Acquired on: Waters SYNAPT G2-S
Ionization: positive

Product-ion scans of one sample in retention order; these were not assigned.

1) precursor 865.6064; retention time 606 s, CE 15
120.081 58
136.076 69
666.213 90
685.504 50
751.021 55
758.756 95
790.870 46
810.761 54
811.442 56
832.110 48
834.529 51
840.610 60
846.557 100
850.459 55
855.901 75
857.086 71
857.649 53
863.457 58

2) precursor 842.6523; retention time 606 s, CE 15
120.081 43
201.122 39
573.288 45
678.904 45
679.056 50
750.318 44
753.391 40
768.276 38
774.602 60
775.640 65
784.573 67
786.650 47
799.970 38
800.270 60
806.486 48
811.423 48
828.741 85
840.173 100

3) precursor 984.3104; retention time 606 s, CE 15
86.097 47
688.760 44
701.344 92
710.079 72
727.858 56
765.143 45
817.064 44
821.109 99
821.508 91
822.358 44
880.505 68
904.536 92
927.167 44
938.055 63
959.246 48
976.544 100
980.363 46
981.490 83

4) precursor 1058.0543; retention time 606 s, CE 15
701.637 58
707.197 49
808.112 51
813.616 75
893.804 57
918.286 46
926.091 53
943.700 57
975.521 57
980.995 66
982.709 100
1000.291 49
1003.307 57
1026.606 86
1027.306 70
1029.562 65
1048.520 63
1051.402 73

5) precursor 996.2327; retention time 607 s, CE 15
59.916 57
122.047 55
818.551 58
825.934 70
848.507 100
854.831 64
856.138 77
869.891 60
896.331 66
920.052 58
941.540 65
949.020 60
955.779 59
959.047 58
967.157 67
985.615 79
987.149 68
994.668 56

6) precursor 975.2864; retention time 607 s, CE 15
708.712 37
738.409 35
765.574 72
798.580 65
818.767 48
832.920 37
838.845 49
840.582 36
845.046 100
891.867 50
900.282 81
917.466 41
930.475 56
931.759 71
945.463 35
956.172 50
965.898 46
969.467 58

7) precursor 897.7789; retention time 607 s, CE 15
120.079 38
129.102 39
725.540 34
730.952 53
768.897 100
785.069 36
791.002 44
794.209 57
809.488 39
861.544 55
864.104 36
870.529 55
879.592 47
886.265 46
888.314 53
889.495 38
892.827 54
895.313 40

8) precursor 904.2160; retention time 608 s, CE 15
77.015 93
715.973 47
759.597 84
809.840 46
817.089 69
822.054 57
828.083 55
829.087 58
847.685 51
849.252 51
852.691 100
874.098 47
878.329 68
886.124 48
887.984 50
888.225 71
890.412 59
891.853 49

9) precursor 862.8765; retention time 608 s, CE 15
86.096 78
129.102 80
724.143 54
743.654 69
778.754 58
803.560 56
807.443 85
812.767 72
816.153 57
827.688 100
828.857 77
835.206 55
836.447 53
839.045 76
849.676 68
853.248 54
855.465 77
857.364 82

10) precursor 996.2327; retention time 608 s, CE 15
811.036 29
818.156 29
849.211 37
858.947 28
914.158 51
924.120 40
943.841 100
947.195 39
950.473 40
954.878 28
963.296 31
968.930 34
969.202 48
973.442 32
976.115 80
978.463 35
978.868 42
987.840 32

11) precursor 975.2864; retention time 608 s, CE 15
88.052 100
699.192 28
737.662 32
827.526 51
836.433 35
849.838 28
862.921 28
868.529 37
894.238 74
900.032 36
916.318 27
921.681 43
930.377 48
945.802 48
946.835 41
959.689 37
969.051 60
973.384 32

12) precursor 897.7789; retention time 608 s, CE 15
120.080 100
718.098 65
748.489 57
758.000 68
838.882 65
845.689 82
847.520 84
867.336 57
873.555 99
874.138 62
878.000 97
880.326 72
885.866 66
887.511 67
889.087 88
892.158 56
894.389 83
894.859 55

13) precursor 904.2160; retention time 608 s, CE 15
159.091 65
617.178 52
799.491 43
809.894 53
813.996 48
821.328 35
831.542 36
834.214 34
846.020 34
855.050 62
871.622 36
872.996 33
880.326 34
892.375 59
896.515 41
897.210 100
898.167 45
899.197 35

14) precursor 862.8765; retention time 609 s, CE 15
120.082 33
129.102 34
716.686 84
750.216 35
766.170 43
766.981 37
790.276 42
790.817 33
791.050 62
796.027 38
808.782 41
809.960 63
811.164 33
819.221 65
835.238 77
837.863 40
849.016 100
857.945 69

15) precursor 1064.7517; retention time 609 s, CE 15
104.988 77
897.573 73
903.484 90
909.492 73
936.262 81
945.422 100
959.685 71
966.549 63
986.792 86
1003.767 77
1014.915 71
1017.480 88
1020.806 71
1037.078 66
1050.267 70
1056.764 95
1058.568 74
1058.672 89

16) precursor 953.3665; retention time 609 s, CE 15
808.985 32
836.359 35
842.279 32
844.652 39
848.914 70
849.626 49
852.852 100
875.053 29
879.768 32
883.595 34
895.777 35
937.176 30
945.887 38
946.806 47
948.542 59
948.833 47
950.507 35
951.033 38

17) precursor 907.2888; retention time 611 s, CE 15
86.098 69
570.309 54
607.822 100
649.079 65
683.374 62
712.696 93
733.658 79
739.130 55
792.605 51
811.753 77
838.434 65
855.956 59
878.828 57
882.195 66
885.814 66
890.882 64
897.233 75
907.298 91

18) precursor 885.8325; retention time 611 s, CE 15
84.081 40
110.070 69
129.101 50
199.181 46
535.945 56
683.370 52
772.557 55
797.716 40
808.611 43
813.581 57
815.645 74
830.242 53
832.810 56
867.125 85
871.242 48
872.447 100
874.024 45
882.496 44

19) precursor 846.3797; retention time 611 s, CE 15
86.098 29
120.082 43
129.103 30
475.756 30
483.238 28
564.322 29
621.702 36
642.106 31
650.843 26
655.573 24
694.381 100
717.054 26
722.216 31
743.598 51
750.094 26
770.883 31
789.235 25
806.918 25

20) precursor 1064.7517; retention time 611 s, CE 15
675.712 54
716.525 94
787.257 44
813.301 75
818.395 46
823.527 48
837.094 97
880.926 45
887.633 48
889.976 51
1008.209 50
1024.379 94
1026.289 65
1035.397 45
1047.281 74
1049.764 47
1062.548 58
1062.597 100

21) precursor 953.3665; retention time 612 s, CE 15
86.097 49
635.795 46
678.249 41
698.039 39
724.383 55
820.413 45
848.819 63
860.447 41
878.213 63
879.036 48
889.865 42
898.600 43
908.140 44
925.455 41
932.388 100
946.838 42
948.137 56
949.544 72

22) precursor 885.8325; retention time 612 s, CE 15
120.081 35
136.076 32
185.090 32
645.992 46
660.842 41
722.363 40
763.125 78
773.635 32
785.084 100
818.861 40
829.282 47
829.970 44
831.470 39
837.611 39
844.742 41
859.158 35
881.771 81
884.068 72

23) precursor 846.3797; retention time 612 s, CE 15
86.097 39
129.102 100
136.075 31
469.241 36
619.821 28
658.310 29
689.881 36
693.904 30
701.776 27
709.528 29
734.865 35
740.640 37
772.139 25
781.576 25
807.285 34
807.989 27
817.408 35
821.439 35

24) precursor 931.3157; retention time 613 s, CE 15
56.920 74
288.321 56
845.860 100
858.495 71
866.471 89
878.418 74
883.123 59
883.370 51
885.016 50
885.075 52
885.360 61
891.254 57
898.258 70
902.575 87
909.299 78
914.488 49
915.094 79
926.557 60

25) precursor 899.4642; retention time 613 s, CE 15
84.081 43
252.160 100
282.265 69
663.472 45
757.344 49
765.082 61
801.198 53
809.786 55
813.229 44
831.014 38
866.237 42
875.304 68
875.628 84
876.906 50
879.146 62
887.903 41
891.262 37
894.812 43

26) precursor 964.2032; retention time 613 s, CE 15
129.103 42
209.778 58
669.458 49
759.078 63
796.232 42
829.432 42
841.459 60
842.837 46
867.560 44
914.646 44
916.622 46
928.767 86
936.895 100
942.445 42
953.028 52
959.322 50
960.978 45
964.214 56

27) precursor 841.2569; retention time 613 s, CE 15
84.080 60
110.074 42
741.391 44
771.721 44
774.735 100
776.828 41
787.386 54
793.678 46
798.655 61
813.547 41
814.632 58
818.842 99
820.608 70
823.326 75
825.001 46
831.444 44
834.912 58
838.562 52

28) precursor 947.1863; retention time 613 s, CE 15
212.081 82
729.233 72
776.994 72
801.171 89
802.185 64
850.600 86
878.198 57
888.444 81
895.319 66
895.596 100
901.699 91
906.897 62
908.548 72
916.254 60
919.350 70
921.640 72
943.455 95
945.514 74

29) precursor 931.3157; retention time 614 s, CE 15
712.973 38
733.076 42
801.927 48
821.632 43
826.575 80
834.303 38
839.654 34
846.642 59
877.339 43
899.261 44
908.800 37
910.929 47
914.627 36
914.666 55
916.190 53
922.007 84
926.550 42
929.537 100

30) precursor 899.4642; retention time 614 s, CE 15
129.104 56
172.972 100
601.577 47
634.820 45
654.212 64
665.239 51
729.788 41
764.271 59
768.951 55
791.783 41
828.020 55
850.212 61
861.577 40
869.852 45
870.091 42
879.544 40
881.727 56
894.846 51

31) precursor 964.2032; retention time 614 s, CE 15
86.097 73
687.255 64
731.915 71
801.274 55
826.207 44
832.632 77
839.982 45
842.217 54
872.835 51
877.251 46
909.162 44
910.705 100
914.987 76
928.377 67
953.993 58
954.559 90
957.108 46
958.967 87

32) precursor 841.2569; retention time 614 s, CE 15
84.080 89
621.839 49
626.166 55
743.794 54
760.376 100
782.358 47
782.534 76
790.983 75
802.877 77
803.929 75
810.915 48
815.821 53
824.273 53
826.881 79
827.590 82
832.931 86
833.786 49
837.406 56

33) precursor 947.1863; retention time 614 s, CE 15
758.942 45
769.883 46
776.292 47
793.966 43
796.124 53
860.498 100
877.363 60
882.344 47
882.521 67
883.607 48
891.528 48
894.166 62
902.639 48
914.979 47
923.836 45
926.375 72
931.026 47
942.928 63

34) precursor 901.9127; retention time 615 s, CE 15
459.102 56
773.471 45
776.169 60
782.011 87
806.264 57
817.776 44
818.720 54
822.103 60
822.355 100
846.549 49
855.051 46
876.328 63
887.252 72
895.343 51
896.146 53
896.231 73
898.400 88
898.426 64

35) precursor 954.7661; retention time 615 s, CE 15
669.627 31
809.710 40
811.190 61
838.996 42
868.990 33
880.160 33
888.085 35
924.921 48
932.429 57
936.542 31
939.154 32
943.311 32
944.069 48
945.897 33
949.139 45
952.392 100
952.859 31
954.778 72

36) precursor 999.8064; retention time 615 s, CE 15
665.352 32
821.423 41
836.720 34
873.259 43
909.801 29
919.231 30
939.717 35
946.000 42
954.033 32
971.747 100
984.075 35
985.666 31
991.077 47
993.235 29
993.500 32
995.499 47
997.301 41
998.101 31

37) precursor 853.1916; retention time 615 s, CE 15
668.221 46
694.840 27
778.865 53
780.186 35
782.279 31
799.927 35
803.751 36
815.631 31
819.540 100
822.768 46
824.609 41
833.430 29
835.553 40
835.796 32
838.014 35
844.937 34
845.182 41
849.131 45

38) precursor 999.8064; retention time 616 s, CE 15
517.084 40
668.240 29
791.659 62
800.410 36
820.950 47
867.688 32
868.993 39
873.104 63
898.702 56
919.121 53
920.109 53
939.120 100
943.203 35
964.125 29
983.663 33
988.270 61
994.094 49
996.125 47

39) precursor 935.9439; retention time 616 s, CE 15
86.096 35
651.110 34
780.550 35
806.917 38
811.871 40
817.817 44
838.535 42
839.077 36
841.981 51
846.674 33
852.216 69
872.966 33
877.060 38
887.792 40
893.461 54
906.462 36
911.295 100
924.671 43

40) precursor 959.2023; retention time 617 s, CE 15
61.926 42
107.048 49
120.964 52
186.824 38
234.794 36
817.692 100
850.210 42
873.503 50
899.029 51
902.269 56
904.726 79
928.719 59
938.011 38
938.300 77
945.865 44
949.574 38
952.091 37
956.989 43

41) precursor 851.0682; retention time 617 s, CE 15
120.081 47
360.223 81
663.528 66
670.126 49
688.171 73
719.216 64
721.917 47
733.169 83
748.691 50
779.238 50
784.726 56
797.839 61
804.283 51
821.666 100
831.028 48
835.691 76
842.261 92
847.698 48

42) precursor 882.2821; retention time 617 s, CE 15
84.081 49
623.699 58
717.503 100
737.580 47
753.369 45
769.429 43
774.990 44
783.331 64
801.242 61
826.042 44
841.167 46
843.807 95
844.628 51
846.041 65
860.559 49
870.921 50
874.157 75
879.931 48

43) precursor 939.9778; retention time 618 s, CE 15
658.359 22
712.374 24
718.443 25
727.810 23
736.695 33
742.405 26
813.425 25
827.419 26
843.650 36
879.750 25
881.355 25
885.591 24
887.349 39
893.778 25
904.126 52
906.074 28
929.107 22
936.449 100

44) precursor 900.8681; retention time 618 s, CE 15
661.920 68
721.129 58
733.918 61
742.863 85
747.411 61
809.960 69
810.423 75
812.432 91
819.937 57
837.813 76
847.283 100
853.416 93
853.829 73
855.244 55
856.269 85
879.166 97
885.455 87
898.800 62

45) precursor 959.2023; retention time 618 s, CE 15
172.045 100
794.515 80
823.577 38
840.029 38
852.388 35
876.356 37
878.939 37
887.689 47
899.834 40
903.363 68
922.466 37
931.804 35
936.511 37
940.206 59
943.396 41
947.504 80
952.128 46
956.892 50

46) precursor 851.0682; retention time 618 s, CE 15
84.081 29
129.103 25
159.092 28
482.289 34
600.345 33
727.791 44
734.537 28
784.867 66
788.411 27
795.521 29
795.908 27
802.229 65
815.125 30
818.773 33
825.502 100
831.424 36
834.236 33
838.505 28

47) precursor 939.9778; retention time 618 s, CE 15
601.991 25
605.468 33
674.977 34
675.922 37
720.061 100
734.643 33
773.124 43
792.465 33
877.635 27
899.268 28
907.013 34
907.728 29
918.506 25
924.017 47
931.146 42
934.167 34
936.074 36
937.586 26

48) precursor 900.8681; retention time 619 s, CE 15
673.579 27
674.847 100
690.912 63
757.137 34
761.235 28
767.087 30
771.562 35
796.013 27
805.140 49
805.379 55
816.646 39
849.718 29
851.767 34
855.742 28
858.102 27
866.158 30
882.695 33
883.305 32

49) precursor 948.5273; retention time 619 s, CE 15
66.042 50
68.995 69
70.929 59
811.435 54
823.677 44
862.250 100
864.567 47
873.303 68
885.461 44
898.599 49
899.278 44
904.361 65
908.067 51
920.486 66
921.656 51
926.631 55
928.633 74
943.378 69

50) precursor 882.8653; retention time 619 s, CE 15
86.096 57
252.729 89
548.358 59
635.608 56
718.599 52
718.935 49
729.559 93
772.397 56
772.983 57
797.050 98
814.678 65
834.309 88
848.717 71
849.290 55
850.928 57
856.918 100
868.947 100
873.479 50

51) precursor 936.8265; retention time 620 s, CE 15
723.886 30
834.205 66
839.071 27
849.848 29
852.343 43
865.872 31
885.853 31
885.908 29
904.541 27
908.069 39
912.612 46
917.799 38
921.456 29
921.541 56
924.103 27
933.395 100
934.150 38
935.172 41

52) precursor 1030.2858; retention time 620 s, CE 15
120.080 65
214.012 85
688.223 86
719.122 64
821.189 76
950.210 75
950.854 61
990.158 71
990.396 68
995.605 78
1006.716 71
1008.823 67
1016.294 100
1017.946 64
1021.880 57
1025.715 87
1027.142 83
1028.763 75

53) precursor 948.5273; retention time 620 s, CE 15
552.284 43
557.128 45
743.905 55
791.606 49
803.298 34
806.011 48
819.468 48
825.252 35
836.091 34
849.013 47
911.041 50
915.386 33
926.712 56
935.894 45
942.660 47
944.203 52
944.755 48
948.531 100

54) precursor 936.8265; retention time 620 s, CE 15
70.064 44
653.525 57
724.890 64
764.728 76
819.782 42
845.946 64
848.418 80
856.902 48
875.305 48
875.864 58
883.643 61
888.947 44
893.970 46
893.993 100
920.327 43
922.709 70
929.453 49
933.602 44

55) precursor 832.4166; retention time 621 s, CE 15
120.079 57
129.104 61
313.272 68
473.269 59
556.174 60
680.461 67
695.092 100
699.544 66
738.161 88
748.374 69
752.146 87
761.012 79
797.395 84
800.448 65
802.848 74
803.287 87
826.910 57
830.050 63

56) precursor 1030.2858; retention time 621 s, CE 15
645.694 23
751.111 39
764.404 26
880.019 37
945.507 55
954.105 38
959.104 36
969.962 24
992.521 24
997.024 23
1003.535 29
1004.106 27
1014.767 33
1018.002 24
1018.662 26
1018.864 26
1021.317 33
1027.957 100

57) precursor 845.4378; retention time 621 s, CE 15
61.893 46
71.095 52
72.912 36
103.956 40
234.007 38
248.808 100
359.187 45
686.232 98
699.922 56
766.000 51
766.678 59
777.384 43
794.318 90
796.260 44
800.658 49
806.559 36
839.412 37
840.257 40

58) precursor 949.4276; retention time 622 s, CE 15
419.025 44
728.032 43
735.381 83
832.752 48
835.588 57
868.786 42
869.727 91
871.077 47
892.778 58
907.112 47
920.755 43
923.200 63
928.567 48
934.129 61
934.490 70
941.645 56
943.408 100
944.741 51

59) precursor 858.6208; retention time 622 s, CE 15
159.092 58
637.206 37
698.680 45
708.408 53
716.929 57
728.235 39
739.226 43
751.021 37
811.392 41
823.209 63
825.422 48
829.123 85
834.981 100
840.412 45
842.120 46
849.921 40
853.148 37
853.234 49

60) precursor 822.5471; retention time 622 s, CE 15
86.097 38
120.080 34
189.093 100
191.047 29
199.182 35
675.957 42
679.676 35
696.357 30
699.178 28
709.367 34
749.815 68
761.898 35
769.100 29
779.402 35
797.251 30
805.398 33
818.402 30
818.830 66

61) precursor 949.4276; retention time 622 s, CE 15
634.936 47
740.578 47
795.212 72
811.416 91
811.535 68
821.847 65
842.713 90
844.661 62
856.169 44
881.221 60
883.656 46
905.496 64
912.997 46
914.654 45
914.833 49
930.780 60
946.811 56
946.900 100

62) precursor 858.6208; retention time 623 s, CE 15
129.103 44
578.469 39
709.586 45
753.860 55
754.028 100
758.570 49
766.120 47
768.398 39
770.892 46
793.598 54
820.519 56
822.004 49
826.418 69
846.672 46
847.841 41
854.597 38
856.053 77
856.872 60

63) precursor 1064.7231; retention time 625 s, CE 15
442.683 74
818.692 71
888.852 74
892.298 88
911.820 100
924.051 87
948.237 73
953.339 71
959.294 68
970.246 67
983.282 75
1005.552 72
1012.002 75
1015.945 80
1036.572 84
1037.207 97
1049.534 71
1061.770 90

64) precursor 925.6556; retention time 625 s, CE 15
86.097 46
181.981 94
244.818 71
726.356 60
771.046 61
818.440 52
820.982 100
856.522 45
859.573 55
862.217 69
862.571 49
869.027 43
891.181 48
897.532 65
907.042 49
911.652 76
912.619 68
917.381 46

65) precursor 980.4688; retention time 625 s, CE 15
296.787 52
786.713 67
789.383 51
867.564 56
891.037 60
896.731 58
905.896 100
909.302 45
917.862 83
923.103 45
933.265 68
951.696 56
965.420 93
966.766 62
968.661 51
969.001 48
977.929 47
980.481 51

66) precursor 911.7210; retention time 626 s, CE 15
130.064 49
279.161 87
677.532 100
696.729 50
755.021 73
806.860 43
811.403 67
814.526 54
834.060 52
836.744 64
858.848 94
866.851 69
874.466 75
887.480 87
895.196 54
897.557 71
899.055 61
904.383 50

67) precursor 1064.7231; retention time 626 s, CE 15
136.955 100
853.236 58
862.911 25
878.921 29
924.356 23
931.773 29
933.595 34
967.590 28
968.433 30
977.448 34
993.138 22
993.699 25
996.872 26
1007.330 35
1021.232 27
1046.076 22
1049.757 24
1060.289 53

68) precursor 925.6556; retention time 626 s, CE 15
120.080 21
574.673 19
670.835 29
698.958 22
741.882 23
774.079 23
850.372 100
855.721 36
862.667 24
866.465 20
870.029 39
874.179 24
883.058 23
885.495 26
900.002 21
901.611 32
902.988 42
907.805 20

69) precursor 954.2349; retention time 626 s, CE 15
568.405 93
725.767 59
783.433 64
797.120 54
799.389 55
809.488 100
820.025 62
849.125 57
870.356 63
902.748 59
918.820 50
920.988 48
921.893 47
927.639 64
929.199 84
933.963 54
948.714 46
952.058 47

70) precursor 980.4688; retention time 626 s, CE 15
433.341 89
748.818 57
800.503 78
819.158 62
824.133 56
850.807 62
876.825 83
877.967 62
885.660 58
895.160 100
899.107 70
904.089 75
930.749 69
940.681 98
941.545 55
952.684 56
955.337 87
976.563 66

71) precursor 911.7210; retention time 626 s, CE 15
442.501 100
588.807 48
699.019 96
720.688 74
743.251 52
756.174 60
782.450 47
784.487 48
818.891 68
823.295 51
826.741 55
827.141 46
845.926 52
873.787 73
873.971 56
903.436 69
906.259 71
909.289 58

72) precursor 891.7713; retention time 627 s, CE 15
57.022 30
76.012 34
190.238 44
303.724 50
428.900 55
432.893 49
573.312 68
814.283 50
821.990 42
825.220 29
838.997 38
840.977 100
861.673 36
871.169 45
871.823 38
887.017 29
887.150 37
888.464 36

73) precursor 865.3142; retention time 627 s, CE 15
120.081 75
166.038 45
196.013 41
614.457 54
693.017 42
714.317 53
755.062 58
757.578 65
770.092 49
779.365 45
781.918 49
785.405 84
801.795 100
826.776 63
831.710 46
835.653 51
858.283 68
858.691 49

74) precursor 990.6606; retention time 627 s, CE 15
159.932 75
787.110 70
817.214 57
821.420 50
867.312 43
868.924 47
870.596 48
881.023 51
896.634 70
928.200 45
950.789 49
951.619 46
953.095 58
954.453 46
958.952 47
963.647 100
966.205 68
968.324 63
